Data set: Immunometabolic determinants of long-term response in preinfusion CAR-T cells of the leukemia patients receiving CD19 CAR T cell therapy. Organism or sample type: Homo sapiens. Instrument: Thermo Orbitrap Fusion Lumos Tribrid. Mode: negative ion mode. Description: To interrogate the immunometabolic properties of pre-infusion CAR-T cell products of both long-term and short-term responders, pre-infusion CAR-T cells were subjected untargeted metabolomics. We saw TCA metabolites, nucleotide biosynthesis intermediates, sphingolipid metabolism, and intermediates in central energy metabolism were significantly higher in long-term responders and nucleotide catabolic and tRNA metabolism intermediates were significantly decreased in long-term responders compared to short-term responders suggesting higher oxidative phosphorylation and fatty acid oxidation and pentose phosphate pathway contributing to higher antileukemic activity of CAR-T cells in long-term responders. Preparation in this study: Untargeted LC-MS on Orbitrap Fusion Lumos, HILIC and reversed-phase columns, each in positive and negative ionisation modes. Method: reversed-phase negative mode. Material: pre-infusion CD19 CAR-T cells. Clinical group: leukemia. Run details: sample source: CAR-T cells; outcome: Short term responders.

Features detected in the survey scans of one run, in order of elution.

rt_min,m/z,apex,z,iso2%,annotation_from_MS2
0.91,690.8803,3.4e6,1,-,
0.91,894.8435,3.2e6,-,-,
0.91,604.8730,3.2e6,1,10,
0.91,672.8606,2.6e6,1,10,
0.91,740.8482,2.3e6,1,-,
0.91,962.8310,2.3e6,1,-,
0.91,800.8489,2.1e6,-,-,
0.91,1064.8125,2.1e6,1,-,
0.91,808.8359,2.1e6,1,-,
0.91,468.8975,2.0e6,1,9,
0.91,766.8551,2.0e6,-,-,
0.91,834.8431,1.9e6,-,-,
0.91,1132.8001,1.8e6,1,-,
0.91,868.8362,1.7e6,-,-,
0.91,1030.8188,1.6e6,1,-,
0.91,902.8305,1.6e6,-,-,
0.91,936.8243,1.4e6,-,-,
0.91,732.8615,1.4e6,1,-,
0.91,1200.7881,1.4e6,1,-,
0.91,698.8680,1.4e6,-,-,
0.91,876.8233,1.3e6,-,-,
0.91,759.3697,1.3e6,2,-,
0.91,970.8185,1.2e6,1,-,
0.91,1098.8060,1.2e6,1,-,
0.91,725.3761,1.2e6,2,-,
0.91,793.3637,1.2e6,2,-,
0.91,929.3388,1.1e6,2,-,
0.91,827.3576,1.1e6,-,-,
0.91,1166.7931,1.1e6,1,-,
0.91,861.3513,1.0e6,2,-,
0.91,944.8106,1.0e6,-,-,
0.91,1004.8115,1.0e6,1,-,
0.91,1268.7762,9.5e5,1,-,
0.91,895.3450,8.5e5,-,-,
0.91,1038.8063,8.5e5,-,-,
0.91,691.3821,8.1e5,2,-,
0.91,997.3269,7.9e5,2,-,
0.91,622.8925,7.8e5,-,-,
0.91,1072.8003,7.7e5,1,-,
0.91,963.3326,7.6e5,-,-,
0.91,1234.7799,7.5e5,1,-,
0.91,1012.7987,7.0e5,-,-,
0.91,664.8737,7.0e5,1,-,
0.91,1080.7860,6.5e5,1,-,
0.91,801.3503,6.5e5,-,-,
0.91,1208.7752,6.2e5,-,-,
0.91,1140.7869,6.2e5,-,-,
0.91,1336.7643,5.9e5,-,-,
0.91,1106.7939,5.9e5,-,-,
0.91,1031.3201,5.9e5,-,-,
0.91,657.3887,5.6e5,-,-,
0.91,869.3384,5.6e5,-,-,
0.91,835.3447,5.5e5,-,-,
0.91,1174.7809,5.4e5,-,-,
0.91,1242.7690,5.0e5,-,-,
0.91,1302.7671,4.9e5,-,-,
0.91,767.3565,4.9e5,-,-,
0.91,774.8421,4.5e5,-,-,
0.91,910.8168,4.5e5,-,-,
0.91,1148.7753,4.4e5,1,-,
0.91,903.3325,4.3e5,-,-,
0.91,733.3634,4.2e5,2,-,
0.91,1216.7612,4.1e5,-,-,
0.91,1115.4637,4.1e5,-,-,
0.91,937.3259,4.1e5,-,-,
0.91,842.8295,4.0e5,-,-,
0.91,971.3191,4.0e5,2,-,
0.91,1024.8122,3.9e5,1,-,
0.91,1039.3073,3.8e5,-,-,
0.91,1133.3026,3.8e5,2,-,
0.91,518.8956,3.8e5,-,-,
0.91,450.9080,3.7e5,-,-,
0.91,1246.1127,3.6e5,-,-,
0.91,1183.4509,3.6e5,-,-,
0.91,1404.7516,3.6e5,-,-,
0.91,1138.1257,3.5e5,-,-,
0.91,1201.2881,3.5e5,2,-,
0.92,452.9236,2.5e7,1,3,
0.92,316.9484,2.4e7,1,2,
0.92,248.9608,2.3e7,1,2,
0.92,384.9360,2.1e7,1,2,
0.92,180.9735,5.7e6,1,2,
0.92,536.8853,2.9e6,1,9,
0.92,400.9100,1.2e6,-,-,
0.92,314.9329,9.5e5,-,-,
0.92,332.9226,6.4e5,-,-,
0.92,1005.3143,4.1e5,-,-,
0.93,112.9858,2.2e7,1,-,
0.93,390.9020,6.1e6,-,-,
0.93,458.8895,5.2e6,-,-,
0.93,134.0475,1.9e6,-,-,C5H5N5 [M-H]-
0.93,178.2913,3.6e5,-,-,
0.94,254.9267,9.8e6,-,-,
0.94,164.9574,8.9e6,-,-,
0.94,322.9144,7.4e6,-,-,
0.94,202.0900,7.4e6,-,-,
0.94,306.9196,7.1e6,-,-,
0.94,238.9320,6.5e6,-,-,
0.94,442.8946,5.0e6,-,-,
0.94,510.8819,4.9e6,-,-,
0.94,374.9070,4.9e6,-,-,
0.94,578.8697,3.8e6,-,-,
0.94,232.9447,2.8e6,-,-,
0.94,202.4759,1.9e6,3,-,
0.94,646.8575,1.8e6,-,-,
0.94,580.8674,1.2e6,-,-,
0.94,202.1057,1.1e6,-,-,
0.94,808.2858,5.7e5,-,-,
0.95,202.0643,8.3e6,-,-,
0.95,202.0611,5.5e6,-,-,
0.95,202.0931,5.4e6,-,-,
0.95,244.8979,5.2e6,-,-,
0.95,202.0996,2.9e6,-,-,
0.95,202.0962,2.5e6,-,-,
0.95,104.9541,2.1e6,-,-,
0.95,201.6841,2.1e6,-,-,
0.95,202.0547,1.7e6,-,-,
0.95,246.8949,1.6e6,-,-,
0.95,202.0491,1.3e6,-,-,
0.95,808.3127,1.2e6,-,-,
0.95,202.4711,8.7e5,-,-,
0.95,201.3522,6.7e5,-,-,
0.95,376.8101,5.9e5,-,-,
0.95,342.8747,4.3e5,-,-,
0.95,178.2945,3.7e5,-,-,
0.96,278.8301,3.3e6,-,-,
0.96,234.8691,3.1e6,-,-,
0.96,237.0918,2.8e6,1,-,
0.96,276.8331,2.6e6,-,-,
0.96,236.8663,2.1e6,-,-,
0.96,218.8742,1.6e6,-,-,
0.96,280.8271,1.6e6,-,-,
0.96,220.8715,1.5e6,-,-,
0.96,420.7715,8.4e5,-,-,
0.96,464.7329,7.2e5,-,-,
0.96,476.7333,5.5e5,-,-,
0.96,280.8746,5.0e5,-,-,
0.96,552.6839,4.9e5,-,-,
0.96,406.7739,4.1e5,-,-,
0.96,492.7279,3.7e5,-,-,
0.96,434.7688,3.6e5,-,-,
0.97,202.0581,2.8e6,-,-,
0.97,410.7425,2.8e6,-,-,
0.97,468.7010,2.7e6,1,74,
0.97,352.7838,2.7e6,-,-,
0.97,156.9256,2.5e6,-,-,
0.97,292.8279,2.0e6,-,-,
0.97,294.8249,2.0e6,-,-,
0.97,350.7866,2.0e6,-,-,
0.97,526.6599,1.8e6,1,108,
0.97,408.7454,1.7e6,-,-,
0.97,586.6157,1.7e6,-,-,
0.97,295.0504,1.6e6,-,-,
0.97,452.7068,1.3e6,-,-,
0.97,354.7808,1.2e6,-,-,
0.97,558.5947,1.2e6,-,-,
0.97,466.7038,1.2e6,-,-,
0.97,644.5744,1.2e6,-,-,
0.97,584.6189,1.1e6,-,-,
0.97,202.1025,1.1e6,-,-,
0.97,588.6129,1.1e6,-,-,
0.97,530.6541,1.0e6,-,-,
0.97,336.7889,9.1e5,-,-,
0.97,472.6954,8.3e5,-,-,
0.97,564.5859,7.5e5,-,-,
0.97,642.5777,7.4e5,-,-,
0.97,338.7861,6.9e5,-,-,
0.97,602.5872,6.6e5,-,-,
0.97,524.6630,6.5e5,-,-,
0.97,394.7479,6.5e5,-,-,
0.97,439.7219,6.4e5,-,-,
0.97,544.6280,6.3e5,-,-,
0.97,414.7364,6.1e5,-,-,
0.97,296.8219,6.0e5,-,-,
0.97,392.7534,5.8e5,-,-,
0.97,508.6695,5.7e5,-,-,
0.97,297.0473,5.6e5,-,-,
0.97,542.6323,5.6e5,-,-,
0.97,486.6700,5.5e5,-,-,
0.97,499.6777,5.4e5,-,-,
0.97,334.7930,5.2e5,-,-,
0.97,440.7203,5.0e5,-,-,
0.97,582.6218,4.6e5,-,-,
0.97,500.6761,4.6e5,-,-,
0.97,556.6373,4.5e5,-,-,
0.97,356.8255,4.5e5,-,-,
0.97,474.7399,4.4e5,-,-,
0.97,396.7446,4.3e5,-,-,
0.97,368.7576,4.1e5,-,-,
0.97,600.5919,3.6e5,-,-,
0.98,268.8014,7.6e6,-,-,
0.98,270.7984,5.1e6,-,-,
0.98,266.8043,4.7e6,-,-,
0.98,330.8018,2.1e6,-,-,
0.98,210.8423,2.1e6,-,-,
0.98,270.8460,2.1e6,-,-,
0.98,152.8842,2.0e6,-,-,
0.98,326.7602,1.9e6,-,-,
0.98,150.8871,1.8e6,-,-,
0.98,502.6336,1.6e6,-,-,
